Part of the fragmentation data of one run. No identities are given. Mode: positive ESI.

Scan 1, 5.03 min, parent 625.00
84.9600: 30
91.0547: 5
97.9691: 5
105.0706: 4
112.1121: 4
114.0919: 4
121.0285: 5
133.0870: 4
140.0689: 5
149.0236: 26
201.0468: 15
207.0659: 13
229.0466: 4
229.0700: 6
261.1127: 4
279.0943: 17
296.2029: 10
301.0746: 4
307.1523: 9
314.2117: 100
315.2151: 20
362.2815: 6
365.1930: 35
366.1961: 6
367.2086: 4
406.2171: 23
406.7189: 8
421.1108: 9
450.2961: 5
479.2767: 6
553.3193: 36
554.3241: 7
567.3002: 9
569.3152: 4
603.9099: 6
604.4135: 5

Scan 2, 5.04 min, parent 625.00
84.9597: 41
91.0548: 10
97.9692: 10
114.0931: 7
115.0552: 7
121.0288: 12
133.0878: 8
149.0237: 62
201.0466: 21
204.9819: 7
207.0660: 28
229.0493: 12
229.0697: 12
261.1108: 9
279.0935: 24
296.2016: 8
301.0769: 8
307.1513: 15
314.2116: 100
315.2153: 19
347.1821: 7
349.1995: 7
365.1943: 55
366.1956: 8
367.2085: 7
403.2072: 7
406.2171: 47
406.7185: 15
421.1114: 18
479.2767: 11
553.3193: 56
554.3246: 11
567.2986: 15
569.3134: 8
603.9112: 10
604.4162: 9

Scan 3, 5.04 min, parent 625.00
84.9598: 56
91.0545: 10
97.9702: 12
105.0703: 9
121.0285: 24
133.0867: 10
149.0233: 100
201.0470: 31
204.9820: 16
207.0660: 46
229.0480: 16
229.0686: 20
249.1206: 12
261.1118: 11
265.1077: 9
279.0939: 34
301.0758: 8
305.1000: 13
307.1524: 21
314.2115: 69
315.2154: 12
347.1845: 9
349.1260: 9
365.1935: 63
366.1978: 11
403.2089: 11
405.1897: 10
406.2171: 68
406.7189: 20
421.1100: 26
553.3191: 64
554.3223: 12
563.3771: 10
567.2979: 20
569.3128: 11
603.9109: 14

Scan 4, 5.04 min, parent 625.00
77.0391: 6
84.9598: 42
91.0540: 11
93.9890: 7
97.9696: 10
114.0927: 7
115.0540: 6
121.0286: 24
133.0863: 7
149.0236: 100
150.0269: 6
201.0472: 25
204.9812: 14
207.0656: 47
229.0486: 17
229.0634: 9
229.0737: 7
249.1192: 8
261.1115: 8
265.1060: 8
279.0944: 27
305.1006: 13
307.1535: 16
314.2123: 27
365.1931: 47
366.1971: 8
367.2082: 7
403.2014: 8
406.2162: 43
406.7201: 17
421.1100: 24
553.3196: 37
554.3232: 8
563.3769: 11
567.2970: 13
603.9103: 8

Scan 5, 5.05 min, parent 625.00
79.0549: 5
84.9599: 30
91.0555: 8
93.9898: 6
97.9696: 7
105.0703: 5
114.0915: 5
121.0285: 24
149.0233: 100
150.0283: 8
201.0471: 18
204.9809: 14
207.0660: 49
229.0470: 15
229.0676: 11
261.1099: 5
263.0245: 5
265.1072: 7
279.0938: 21
301.0765: 5
305.0998: 11
307.1532: 10
314.2121: 7
347.1825: 6
349.1256: 5
365.1936: 35
366.1969: 6
367.2078: 6
405.2426: 5
406.2171: 23
406.7203: 10
421.1098: 23
553.3200: 18
563.3770: 10
567.2982: 10
603.9108: 6

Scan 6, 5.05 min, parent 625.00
77.0389: 4
84.9600: 28
91.0551: 7
93.9894: 6
97.9681: 5
114.0922: 4
121.0289: 25
149.0233: 100
150.0273: 7
201.0465: 16
204.9810: 16
207.0653: 50
208.0694: 5
229.0495: 23
229.0687: 4
263.0243: 5
265.1085: 7
279.0949: 17
301.0751: 4
305.0998: 11
307.1519: 8
346.1008: 4
347.1878: 4
365.1935: 32
366.1951: 4
367.2067: 4
405.2472: 5
406.2171: 14
406.7168: 4
421.1104: 28
422.1134: 4
553.3217: 9
563.3795: 10
567.2983: 6
603.9138: 5
604.4117: 4

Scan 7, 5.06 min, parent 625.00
77.0380: 3
79.0546: 3
84.9596: 20
91.0546: 5
93.9886: 6
97.9692: 6
114.0917: 4
121.0288: 28
149.0235: 100
150.0269: 6
167.0343: 3
189.0567: 4
201.0477: 14
204.9812: 16
207.0651: 49
208.0694: 5
229.0492: 21
263.0236: 5
265.1090: 9
279.0938: 13
301.0774: 4
305.0986: 9
307.1531: 8
346.1017: 7
347.1843: 3
365.1931: 26
366.1977: 4
367.2100: 3
405.2468: 4
406.2185: 7
421.1110: 29
422.1156: 5
553.3195: 3
563.3788: 7
567.2971: 5
603.9092: 4

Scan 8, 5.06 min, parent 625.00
77.0389: 4
84.9602: 20
91.0550: 5
93.9890: 6
97.9687: 4
112.1126: 3
114.0913: 4
121.0287: 23
149.0237: 100
150.0267: 5
167.0344: 4
189.0543: 4
201.0465: 13
204.9808: 16
207.0657: 51
208.0701: 5
229.0486: 23
263.0221: 5
265.1075: 8
279.0939: 13
301.0757: 4
305.1008: 9
307.1528: 8
310.1644: 4
346.1019: 8
347.1840: 4
365.1933: 28
366.1982: 5
367.0728: 3
405.2451: 4
406.2186: 3
421.1115: 28
422.1143: 5
563.3770: 6
567.3004: 5
603.9097: 3

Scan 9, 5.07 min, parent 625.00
79.0548: 4
84.9598: 21
91.0542: 6
93.9892: 6
97.9693: 6
112.1139: 4
114.0919: 4
121.0282: 25
140.0687: 4
149.0233: 100
150.0268: 6
161.0601: 4
167.0347: 4
201.0469: 14
204.9807: 17
207.0655: 50
208.0693: 5
229.0480: 21
263.0228: 6
265.1061: 7
279.0938: 16
301.0769: 4
305.0993: 9
307.1527: 12
310.1628: 5
346.1022: 7
347.1853: 5
365.1933: 37
366.1977: 5
405.2446: 4
421.1104: 28
422.1131: 4
473.1461: 4
563.3798: 6
567.3002: 5
603.9161: 4

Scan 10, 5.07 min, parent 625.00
84.9597: 29
91.0548: 9
93.9890: 7
97.9699: 9
114.0921: 5
121.0291: 23
140.0701: 5
149.0234: 100
150.0271: 6
161.0616: 5
167.0366: 5
201.0476: 18
204.9813: 15
207.0652: 50
208.0694: 5
229.0481: 21
265.1079: 9
279.0935: 18
301.0749: 5
305.1005: 10
307.1515: 13
310.1641: 11
346.1016: 6
347.1836: 7
365.1928: 50
366.1969: 8
367.2068: 5
405.1908: 5
405.2461: 5
421.1108: 32
422.1148: 5
473.1497: 5
547.8660: 5
563.3763: 7
567.2947: 6
603.9107: 5

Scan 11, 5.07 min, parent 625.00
84.9599: 39
91.0546: 12
93.9897: 6
97.9697: 9
105.0714: 6
112.1129: 6
114.0921: 6
121.0288: 22
128.0620: 6
140.0681: 6
149.0233: 100
150.0270: 6
161.0606: 7
201.0468: 26
204.9819: 12
207.0658: 55
229.0482: 27
265.1082: 9
279.0939: 27
301.0760: 6
305.1008: 9
307.1526: 19
310.1628: 25
347.1823: 7
349.1970: 6
365.1937: 70
366.1963: 10
367.2071: 9
405.2463: 8
421.1108: 43
422.1157: 8
473.1497: 9
547.8603: 7
548.3653: 7
563.3774: 11
567.2958: 8

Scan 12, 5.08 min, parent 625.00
84.9597: 51
91.0537: 14
97.9694: 12
112.1124: 8
121.0287: 22
140.0684: 7
149.0230: 100
161.0597: 7
201.0463: 35
204.9806: 8
207.0655: 64
215.0866: 8
229.0483: 41
265.1069: 9
279.0945: 36
297.1635: 10
301.0751: 9
305.0995: 9
307.1533: 17
310.1628: 43
311.1741: 13
347.1833: 9
365.1933: 76
366.1968: 13
367.2077: 10
405.1860: 7
405.2433: 12
421.1099: 63
422.1152: 10
473.1458: 10
547.8616: 19
548.3664: 12
563.3778: 16
567.2939: 12
597.3460: 7
603.9127: 9

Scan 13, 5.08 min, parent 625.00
84.9598: 66
91.0543: 14
97.9691: 14
112.1127: 10
114.0921: 12
115.0552: 10
121.0286: 13
140.0689: 10
149.0234: 100
197.0756: 9
201.0469: 37
207.0660: 60
215.0846: 10
229.0485: 44
241.0763: 10
265.1089: 10
279.0938: 39
297.1621: 19
307.1515: 14
310.1624: 77
311.1806: 11
347.1857: 10
349.1266: 9
365.1935: 67
366.1982: 10
367.2081: 11
405.2454: 15
421.1100: 76
422.1140: 13
473.1458: 9
547.8611: 24
548.3644: 17
563.3784: 23
567.2980: 16
597.3483: 12
611.3240: 10

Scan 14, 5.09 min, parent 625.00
77.0399: 9
84.9598: 74
91.0544: 18
97.9691: 13
105.0712: 11
112.1127: 12
114.0916: 10
121.0289: 14
140.0688: 11
149.0235: 92
197.0745: 10
201.0468: 41
207.0657: 62
215.0847: 17
229.0486: 41
265.1071: 11
279.0932: 43
297.1625: 23
301.0775: 11
307.1536: 15
310.1629: 100
311.1749: 28
365.1933: 52
366.1976: 10
367.2068: 9
405.2402: 9
421.1107: 94
422.1139: 13
443.0923: 10
547.8635: 38
548.3619: 21
563.3770: 42
564.3813: 13
567.2951: 12
597.3463: 11
611.3223: 10

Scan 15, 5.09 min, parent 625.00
84.9601: 64
91.0545: 12
97.9684: 17
112.1134: 11
114.0919: 10
121.0281: 10
140.0690: 10
149.0233: 71
201.0467: 34
207.0660: 53
215.0855: 15
229.0480: 35
241.0756: 8
265.1090: 7
279.0927: 41
279.1598: 8
280.0975: 7
297.1633: 18
307.1540: 12
309.1672: 7
310.1627: 100
311.1744: 28
349.1270: 7
365.1931: 28
367.2066: 9
405.2454: 18
421.1114: 82
422.1143: 11
443.0921: 9
547.8615: 35
548.3607: 20
563.3787: 54
564.3822: 13
567.3000: 13
597.3455: 12
611.3259: 11

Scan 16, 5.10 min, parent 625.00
84.9599: 61
91.0548: 12
96.9619: 7
97.9687: 13
105.0699: 7
112.1120: 8
114.0917: 9
121.0289: 9
140.0680: 8
149.0230: 64
197.0749: 7
201.0464: 34
207.0656: 49
208.0712: 8
215.0848: 10
229.0489: 39
265.1086: 8
279.0935: 35
297.1639: 15
301.0753: 11
307.1543: 11
310.1629: 100
311.1766: 31
323.1488: 9
365.1939: 24
405.2466: 15
421.1107: 67
422.1132: 11
547.8624: 36
548.3616: 21
548.8691: 7
563.3781: 55
564.3840: 15
567.2977: 13
597.3460: 13
611.3253: 14

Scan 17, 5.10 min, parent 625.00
84.9603: 64
91.0546: 17
96.9623: 8
97.9688: 16
100.0757: 8
112.1127: 9
114.0926: 12
115.0550: 8
121.0292: 11
140.0691: 11
149.0232: 75
201.0466: 39
207.0650: 49
229.0475: 40
279.0936: 41
297.1620: 9
301.0757: 11
307.1525: 11
310.1627: 100
311.1657: 12
311.1838: 21
333.1785: 11
354.1898: 14
363.1798: 9
365.1929: 22
405.2462: 17
421.1107: 70
422.1127: 8
547.8621: 38
548.3649: 23
548.8618: 8
563.3776: 60
564.3807: 13
567.2966: 11
597.3460: 13
611.3239: 15

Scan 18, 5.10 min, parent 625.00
84.9597: 67
91.0547: 13
96.9613: 10
97.9694: 16
114.0913: 11
115.0551: 8
121.0284: 13
140.0692: 9
149.0232: 89
201.0464: 45
207.0657: 67
229.0482: 57
279.0938: 47
301.0768: 11
307.1540: 13
310.1630: 100
311.1621: 10
311.1800: 23
314.2124: 34
323.1476: 10
333.1754: 9
349.2033: 8
353.1647: 10
354.1890: 23
365.1929: 25
405.2451: 20
421.1095: 70
422.1129: 10
547.8615: 40
548.3655: 28
548.8661: 10
563.3787: 48
564.3811: 12
567.2968: 12
597.3464: 21
611.3256: 17

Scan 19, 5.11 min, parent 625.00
84.9596: 52
91.0554: 12
97.9696: 14
105.0719: 8
112.1115: 7
114.0929: 8
121.0287: 17
140.0682: 8
149.0234: 100
201.0475: 36
204.9811: 11
207.0653: 66
229.0474: 56
279.0935: 33
296.2015: 8
301.0762: 10
305.0992: 7
307.1535: 11
310.1622: 62
311.1800: 17
314.2119: 86
315.2148: 15
333.1786: 14
354.1885: 18
365.1925: 20
367.2094: 8
405.2469: 19
421.1095: 57
422.1133: 10
547.8620: 35
548.3610: 19
548.8657: 8
563.3776: 40
564.3825: 11
597.3461: 27
611.3243: 14

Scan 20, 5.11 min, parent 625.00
84.9599: 29
91.0548: 6
97.9692: 6
114.0922: 5
121.0290: 13
140.0694: 5
149.0235: 61
201.0481: 20
204.9810: 9
207.0655: 37
208.0710: 4
229.0487: 35
265.1066: 4
279.0939: 19
296.2008: 8
301.0730: 4
305.1015: 6
307.1514: 6
310.1634: 24
311.1794: 10
314.2117: 100
315.2153: 18
323.1466: 6
333.1806: 7
354.1881: 14
365.1938: 8
367.2115: 5
405.2464: 9
421.1106: 33
547.8610: 20
548.3651: 13
563.3782: 20
564.3815: 7
597.3470: 24
598.3510: 6
611.3257: 6

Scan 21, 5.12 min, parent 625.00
84.9598: 20
91.0546: 4
97.9689: 4
105.0712: 3
114.0924: 3
121.0289: 11
149.0232: 56
201.0466: 11
204.9810: 11
207.0653: 27
229.0479: 24
265.1099: 4
279.0938: 14
296.2010: 7
301.0759: 3
305.1001: 7
307.1538: 5
310.1617: 9
311.1799: 3
314.2115: 100
315.2144: 19
323.1449: 4
333.1779: 4
354.1884: 10
365.1918: 6
367.2079: 3
405.2453: 7
421.1100: 22
547.8592: 12
548.3599: 7
563.3777: 15
564.3790: 4
576.4070: 4
597.3467: 26
598.3490: 5
611.3241: 4

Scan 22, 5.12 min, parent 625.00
84.9601: 18
91.0548: 3
97.9695: 5
112.1130: 3
121.0284: 12
149.0232: 54
201.0465: 12
204.9804: 9
207.0650: 27
229.0488: 20
254.1915: 3
265.1090: 4
279.0941: 13
296.2015: 8
305.0992: 7
307.1528: 4
310.1637: 6
311.1823: 3
314.2112: 100
315.2146: 20
323.1472: 3
354.1883: 10
365.1931: 6
367.2095: 4
405.2457: 7
421.1099: 17
422.1145: 3
428.2306: 5
547.8616: 11
548.3630: 6
563.3771: 16
564.3773: 4
576.4109: 4
597.3461: 31
598.3488: 7
611.3249: 5

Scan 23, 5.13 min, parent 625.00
84.9599: 21
91.0546: 4
93.9887: 5
97.9686: 5
114.0913: 3
121.0287: 19
149.0235: 75
150.0265: 4
201.0468: 15
204.9811: 15
207.0651: 30
229.0489: 20
263.0241: 4
265.1089: 6
279.0932: 16
296.2022: 8
301.0764: 4
305.1004: 12
307.1523: 6
314.2115: 100
315.2148: 18
354.1906: 11
365.1942: 7
367.0709: 3
367.2085: 4
405.2458: 7
421.1107: 20
428.2308: 9
547.8604: 11
548.3633: 7
563.3781: 22
564.3812: 5
576.4093: 5
597.3462: 45
598.3516: 11
611.3267: 7

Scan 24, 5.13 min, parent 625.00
84.9600: 27
91.0551: 6
93.9892: 6
97.9693: 6
112.1130: 4
121.0286: 25
149.0233: 100
150.0289: 6
201.0475: 17
204.9813: 23
207.0655: 37
229.0496: 25
263.0232: 5
265.1079: 9
279.0937: 17
296.2005: 6
305.0989: 15
307.1520: 6
314.2114: 81
315.2149: 14
354.1887: 13
365.1919: 9
367.2094: 6
405.2476: 9
421.1104: 21
428.2289: 13
428.7325: 5
450.2948: 4
547.8635: 13
548.3635: 7
563.3781: 28
564.3817: 7
576.4078: 8
597.3466: 52
598.3483: 11
611.3262: 8

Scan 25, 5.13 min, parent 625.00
84.9597: 24
91.0544: 5
93.9890: 6
97.9697: 6
121.0281: 25
149.0234: 100
150.0266: 6
167.0341: 4
189.0030: 4
201.0467: 16
204.9809: 21
207.0655: 40
229.0493: 21
265.1067: 7
279.0939: 17
301.0749: 5
305.0991: 16
307.1519: 6
311.1837: 6
314.2115: 46
315.2163: 8
354.1895: 14
365.1930: 10
405.2451: 8
421.1100: 18
428.2291: 14
428.7319: 6
450.2935: 6
547.8616: 10
548.3640: 7
563.3780: 27
564.3818: 6
576.4095: 5
597.3459: 40
598.3508: 10
611.3231: 7

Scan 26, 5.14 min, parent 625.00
84.9601: 24
91.0553: 5
93.9892: 6
97.9698: 6
121.0287: 25
133.0858: 5
149.0232: 100
150.0275: 6
201.0465: 14
204.9805: 22
207.0654: 36
229.0491: 19
263.0240: 5
265.1082: 8
279.0939: 15
305.1000: 17
307.1515: 6
311.1839: 5
314.2123: 23
354.1881: 18
365.1929: 9
367.0705: 5
367.2094: 5
405.2445: 8
421.1112: 20
428.2296: 23
428.7306: 9
450.2924: 6
547.8615: 10
548.3657: 7
563.3765: 28
564.3828: 7
576.4088: 6
597.3460: 30
598.3505: 6
611.3258: 9

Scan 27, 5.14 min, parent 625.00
77.0391: 5
84.9595: 26
91.0553: 6
97.9684: 6
114.0921: 5
121.0285: 26
149.0236: 100
150.0270: 6
201.0466: 16
204.9811: 23
207.0651: 35
229.0477: 13
229.0650: 8
263.0241: 5
265.1086: 8
279.0943: 18
305.0998: 17
307.1523: 8
311.1838: 9
314.2120: 11
354.1892: 20
365.1933: 11
367.2087: 5
405.2479: 9
421.1103: 19
428.2304: 38
428.7313: 14
429.2327: 6
450.2938: 11
547.8604: 11
548.3621: 8
563.3765: 27
564.3818: 6
597.3472: 23
598.3508: 5
611.3237: 9

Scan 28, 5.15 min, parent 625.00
84.9600: 36
91.0549: 8
93.9893: 6
97.9686: 9
121.0293: 25
133.0879: 7
149.0235: 100
150.0266: 6
201.0468: 27
204.9814: 18
207.0660: 35
229.0453: 8
229.0710: 7
265.1073: 9
279.0940: 25
301.0771: 7
305.0993: 19
307.1519: 10
311.1852: 12
349.1268: 8
354.1886: 24
365.1942: 17
405.2473: 12
421.1106: 25
427.2681: 6
428.2294: 53
428.7321: 20
429.2339: 7
450.2954: 20
547.8616: 19
548.3632: 9
563.3792: 35
564.3817: 10
597.3466: 24
598.3498: 6
611.3235: 10

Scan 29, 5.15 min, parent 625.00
84.9597: 51
91.0538: 9
97.9694: 11
121.0287: 25
133.0862: 8
140.0687: 8
149.0237: 100
201.0460: 32
204.9813: 18
207.0652: 34
229.0675: 17
265.1082: 10
279.0938: 32
301.0750: 8
305.1005: 19
307.1520: 13
311.1835: 17
349.1273: 12
354.1888: 33
365.1932: 27
367.2076: 9
405.2450: 16
421.1111: 32
428.2300: 67
428.7306: 24
450.2933: 43
451.2929: 8
547.8603: 23
548.3607: 18
563.3789: 44
564.3812: 11
589.3093: 12
597.3463: 31
598.3519: 9
611.3245: 18
613.3391: 10

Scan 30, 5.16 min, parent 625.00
84.9595: 79
91.0541: 15
97.9689: 19
114.0929: 14
121.0282: 20
140.0687: 13
149.0230: 100
201.0472: 44
204.9803: 17
207.0655: 45
229.0670: 33
265.1087: 15
275.1260: 16
279.0937: 52
305.0993: 20
307.1504: 18
311.1821: 28
312.1945: 13
349.1259: 25
354.1888: 42
365.1936: 54
405.2460: 26
421.1103: 37
428.2292: 69
428.7316: 29
435.2152: 14
450.2935: 70
547.8605: 40
548.3606: 24
563.3775: 54
564.3831: 13
576.4093: 14
589.3090: 17
597.3455: 56
598.3521: 13
611.3263: 19

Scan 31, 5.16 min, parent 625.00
84.9597: 100
91.0536: 15
97.9687: 23
115.0557: 13
121.0286: 19
133.0878: 13
140.0691: 16
149.0237: 84
201.0467: 68
207.0649: 29
229.0682: 43
279.0934: 64
301.0765: 18
305.1002: 16
307.1508: 21
311.1834: 22
312.1949: 24
349.1260: 42
349.1986: 14
354.1889: 47
365.1927: 59
405.2456: 30
421.1121: 32
428.2302: 50
428.7313: 18
450.2940: 64
451.3004: 16
547.8603: 41
548.3639: 29
563.3776: 60
564.3823: 15
576.4119: 14
589.3142: 21
597.3458: 88
598.3504: 16
611.3254: 28

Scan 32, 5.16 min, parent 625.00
84.9598: 99
91.0553: 19
97.9694: 25
112.1118: 14
114.0919: 15
140.0687: 15
149.0233: 62
201.0472: 51
207.0655: 24
225.0816: 12
229.0691: 35
275.1241: 13
279.0941: 55
301.0767: 12
305.0993: 17
307.1516: 15
311.1810: 16
312.1960: 32
349.1270: 57
349.1998: 12
354.1890: 37
365.1936: 62
405.2469: 28
421.1096: 24
428.2307: 27
450.2942: 43
463.3282: 14
547.8629: 39
548.3629: 26
563.3785: 52
564.3781: 12
589.3118: 22
589.8124: 12
597.3461: 100
598.3516: 25
611.3231: 26

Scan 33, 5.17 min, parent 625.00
84.9597: 64
91.0548: 13
97.9692: 16
100.0755: 8
114.0914: 10
121.0287: 10
140.0689: 10
149.0232: 39
201.0466: 43
207.0671: 15
229.0688: 30
265.1093: 10
279.0930: 39
285.0761: 10
301.0771: 11
305.1018: 14
307.1504: 9
311.1796: 11
312.1964: 38
349.1258: 49
354.1894: 22
365.1923: 39
367.2067: 8
405.2455: 18
421.1069: 13
428.2299: 10
450.2925: 16
463.3257: 11
479.1498: 9
547.8602: 24
548.3622: 17
563.3757: 31
589.3083: 13
597.3456: 100
598.3477: 20
611.3260: 19

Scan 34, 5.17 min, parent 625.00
84.9600: 69
91.0545: 12
97.9692: 15
114.0912: 11
121.0288: 11
140.0679: 9
149.0238: 38
201.0464: 38
207.0655: 13
226.1606: 8
229.0677: 21
265.1079: 10
277.1434: 10
279.0942: 39
285.0771: 15
301.0740: 8
305.0970: 11
307.1526: 11
312.1953: 50
313.1992: 11
349.1266: 61
349.1935: 10
354.1882: 15
365.1946: 32
405.2462: 16
421.1114: 9
450.2951: 9
463.3266: 12
479.1531: 9
547.8607: 24
548.3621: 14
563.3777: 22
589.3085: 11
597.3461: 100
598.3507: 26
611.3246: 19

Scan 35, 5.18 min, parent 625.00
84.9596: 61
91.0537: 10
96.9598: 7
97.9686: 13
114.0911: 8
121.0287: 9
140.0682: 10
149.0230: 33
201.0465: 29
207.0643: 13
226.1595: 8
229.0690: 21
265.1055: 11
277.1441: 9
279.0936: 38
285.0772: 14
301.0770: 10
305.1011: 17
307.1541: 11
312.1961: 67
313.1978: 11
349.1261: 63
350.1306: 10
354.1888: 12
365.1954: 21
405.2449: 11
463.3235: 15
479.1548: 10
547.8618: 20
548.3618: 13
563.3763: 13
589.3089: 10
597.3444: 100
598.3476: 19
604.4026: 8
611.3245: 19

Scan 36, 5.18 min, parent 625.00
84.9595: 69
91.0546: 11
97.9689: 17
114.0922: 14
121.0292: 11
137.0605: 9
149.0236: 44
201.0465: 42
204.9817: 10
207.0669: 15
226.1572: 9
229.0692: 24
265.1075: 11
277.1398: 9
279.0937: 45
285.0768: 13
301.0775: 11
305.0992: 19
307.1533: 9
312.1953: 76
313.2014: 13
349.1255: 81
350.1273: 10
354.1887: 17
365.1941: 17
367.2083: 13
405.2466: 16
463.3266: 18
479.1523: 11
547.8630: 17
548.3642: 12
589.3093: 10
597.3458: 100
598.3492: 21
604.4018: 11
611.3245: 26

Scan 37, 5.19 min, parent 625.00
77.0398: 11
84.9601: 89
91.0557: 16
97.9694: 18
114.0922: 14
121.0289: 17
149.0234: 52
201.0469: 55
204.9809: 11
207.0662: 20
226.1587: 11
229.0671: 28
229.0780: 12
265.1057: 15
277.1437: 14
279.0932: 59
285.0754: 13
301.0763: 15
305.0991: 25
307.1532: 13
310.1653: 13
312.1956: 91
313.1989: 16
349.1261: 100
350.1300: 13
354.1888: 21
365.1920: 16
367.2088: 18
405.2446: 16
463.3260: 22
547.8624: 19
548.3631: 11
597.3471: 81
598.3535: 18
604.4044: 17
611.3257: 28

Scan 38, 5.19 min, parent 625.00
84.9599: 81
91.0545: 17
97.9686: 17
112.1126: 11
114.0911: 13
121.0277: 12
140.0695: 14
149.0237: 58
201.0465: 48
204.9812: 15
207.0658: 22
226.1598: 12
229.0692: 25
265.1082: 18
277.1437: 16
279.0943: 45
301.0741: 11
305.1007: 29
310.1622: 15
312.1960: 75
313.1989: 15
349.1262: 100
350.1297: 12
354.1906: 23
365.1926: 16
367.2100: 16
405.2459: 13
421.1121: 11
463.3263: 17
479.1555: 12
547.8620: 14
589.3115: 11
597.3458: 47
604.4041: 18
604.9051: 14
611.3231: 22

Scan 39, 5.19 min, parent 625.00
84.9601: 80
91.0549: 15
97.9698: 23
114.0916: 14
121.0281: 13
137.0578: 11
140.0693: 12
149.0230: 60
201.0468: 55
204.9814: 20
207.0661: 29
226.1593: 17
229.0687: 30
265.1084: 19
277.1426: 18
279.0931: 47
301.0768: 11
305.0991: 33
307.1517: 11
310.1632: 24
312.1959: 64
349.1256: 100
349.1989: 12
350.1266: 12
354.1885: 25
365.1922: 11
367.2079: 15
405.2433: 10
421.1115: 11
463.3255: 13
479.1551: 11
589.3106: 12
597.3451: 26
604.4043: 22
604.9037: 17
611.3197: 17

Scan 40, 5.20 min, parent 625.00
84.9596: 76
91.0538: 15
97.9699: 17
114.0918: 14
121.0284: 13
128.0638: 10
140.0690: 15
149.0237: 56
201.0473: 45
204.9810: 15
207.0659: 25
226.1599: 18
229.0688: 24
265.1088: 23
267.1606: 13
277.1430: 15
279.0936: 47
301.0763: 12
305.1012: 30
307.1511: 11
310.1638: 20
312.1964: 38
349.1263: 100
349.1996: 11
350.1304: 14
354.1892: 24
365.1951: 12
367.2096: 17
369.1681: 14
421.1100: 11
463.3280: 12
479.1516: 10
597.3467: 13
604.4020: 24
604.9019: 16
611.3245: 16

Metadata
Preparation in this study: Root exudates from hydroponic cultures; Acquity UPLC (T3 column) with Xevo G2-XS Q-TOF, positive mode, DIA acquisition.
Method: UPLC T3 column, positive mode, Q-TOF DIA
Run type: pooled QC
Data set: CoverCrop RootExudates LCMS/MS DIA
MassIVE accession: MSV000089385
